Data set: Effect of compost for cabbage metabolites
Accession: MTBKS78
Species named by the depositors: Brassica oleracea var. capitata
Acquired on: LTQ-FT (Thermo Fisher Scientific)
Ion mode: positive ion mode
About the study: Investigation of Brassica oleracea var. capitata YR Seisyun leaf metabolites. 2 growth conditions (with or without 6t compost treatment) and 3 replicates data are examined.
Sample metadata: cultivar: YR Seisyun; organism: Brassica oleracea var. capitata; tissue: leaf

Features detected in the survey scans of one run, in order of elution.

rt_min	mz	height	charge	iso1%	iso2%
19.48	387.198	4.9e4	-	-	-
19.51	469.353	4.4e4	-	-	-
19.56	235.180	3.0e5	-	-	-
19.98	235.180	3.0e5	1	23	-
20.18	339.107	6.1e4	-	-	-
20.38	469.353	4.7e4	1	49	-
20.38	341.133	4.6e4	-	-	-
20.42	772.265	9.9e4	1	35	-
20.42	236.184	7.7e4	-	-	-
20.45	341.134	8.5e4	-	-	-
20.50	251.085	1.3e5	-	-	-
20.54	399.122	7.4e4	-	-	-
20.54	496.105	7.0e4	-	-	-
20.54	455.108	6.3e4	-	-	-
20.54	513.131	4.5e4	-	-	-
20.91	379.038	6.8e4	-	-	-
20.91	378.039	4.1e4	-	-	-
20.96	437.145	9.0e4	-	-	-
20.99	437.149	4.5e5	1	15	-
21.02	308.113	4.9e4	-	-	-
21.05	839.261	2.0e5	1	35	-
21.05	1080.355	9.9e4	1	56	-
21.05	839.243	4.3e4	-	-	-
21.12	869.271	1.3e5	-	-	-
21.12	1110.366	5.6e4	-	-	-
21.12	202.089	5.2e4	-	-	-
21.15	469.353	4.2e4	-	-	-
21.27	235.180	3.4e5	1	20	-
21.31	737.228	4.5e4	1	53	-
21.61	348.166	6.0e4	-	-	-
21.73	235.180	3.2e5	1	22	-
21.90	540.946	4.3e4	-	-	-
21.97	235.180	3.2e5	-	-	-
22.24	164.020	6.0e4	-	-	-
22.27	378.035	4.6e5	-	-	-
22.27	377.041	8.1e4	-	-	-
22.27	236.184	7.1e4	-	-	-
22.39	235.180	3.1e5	-	-	-
22.46	697.233	9.2e4	-	-	-
22.46	938.329	4.2e4	1	53	-
22.53	266.232	5.3e4	-	-	-
22.71	496.131	3.6e5	1	24	12
22.71	469.120	8.3e4	-	-	-
22.74	380.032	1.4e5	1	21	15
22.80	772.266	4.3e4	-	-	-
22.83	235.180	3.3e5	-	-	-
22.94	323.123	5.0e5	1	20	-
22.94	306.097	4.9e5	1	16	-
22.94	628.213	2.6e5	1	27	-
22.94	323.121	1.1e5	1	17	-
22.94	914.370	1.0e5	1	48	-
22.94	611.187	9.8e4	1	56	-
22.94	306.095	9.8e4	-	-	-
22.94	323.117	8.0e4	1	14	-
22.94	306.091	7.2e4	1	15	-
22.97	411.139	5.8e4	-	-	-
22.97	394.113	5.7e4	-	-	-
22.97	306.100	4.3e4	-	-	-
23.06	378.039	4.2e4	-	-	-
23.10	494.116	7.4e4	-	-	-
23.10	540.946	4.2e4	-	-	-
23.28	772.227	1.2e5	1	36	12
23.31	531.170	1.8e6	1	24	-
23.31	772.266	7.0e5	1	37	9
23.31	1061.334	1.0e5	1	56	-
23.31	1285.404	6.3e4	1	66	-
23.31	265.586	4.8e4	-	-	-
23.34	235.180	3.5e5	1	22	-
23.42	391.045	1.6e5	-	-	-
23.42	408.071	4.9e4	-	-	-
23.53	379.038	7.2e4	-	-	-
23.64	501.160	3.9e5	1	22	-
23.64	742.255	2.5e5	1	33	8
23.98	235.180	3.5e5	1	22	-
24.02	236.184	7.6e4	-	-	-
24.11	531.170	1.0e5	-	-	-
24.11	772.266	9.1e4	1	35	-
24.11	469.353	5.9e4	-	-	-
24.21	236.184	6.3e4	-	-	-
24.25	457.206	6.9e4	-	-	-
24.29	903.291	5.6e4	-	-	-
24.29	378.039	4.7e4	-	-	-
24.49	236.184	6.2e4	-	-	-
24.80	469.353	5.5e4	-	-	-
24.91	235.180	3.5e5	-	-	-
25.18	378.035	4.9e5	-	-	-
25.21	737.228	1.4e6	1	44	10
25.21	235.180	3.6e5	1	21	-
25.21	978.323	2.9e5	1	54	17
25.21	737.193	2.0e5	1	41	11
25.21	380.032	1.4e5	1	23	14
25.21	978.263	4.3e4	1	47	-
25.21	738.250	4.1e4	-	-	-
25.40	619.276	6.2e4	-	-	-
25.56	707.218	5.5e5	1	39	7
25.56	948.313	1.5e5	1	52	-
25.56	707.186	6.9e4	1	29	-
25.56	540.612	6.8e4	-	-	-
25.59	737.228	1.4e5	1	40	-
25.59	377.041	8.9e4	-	-	-
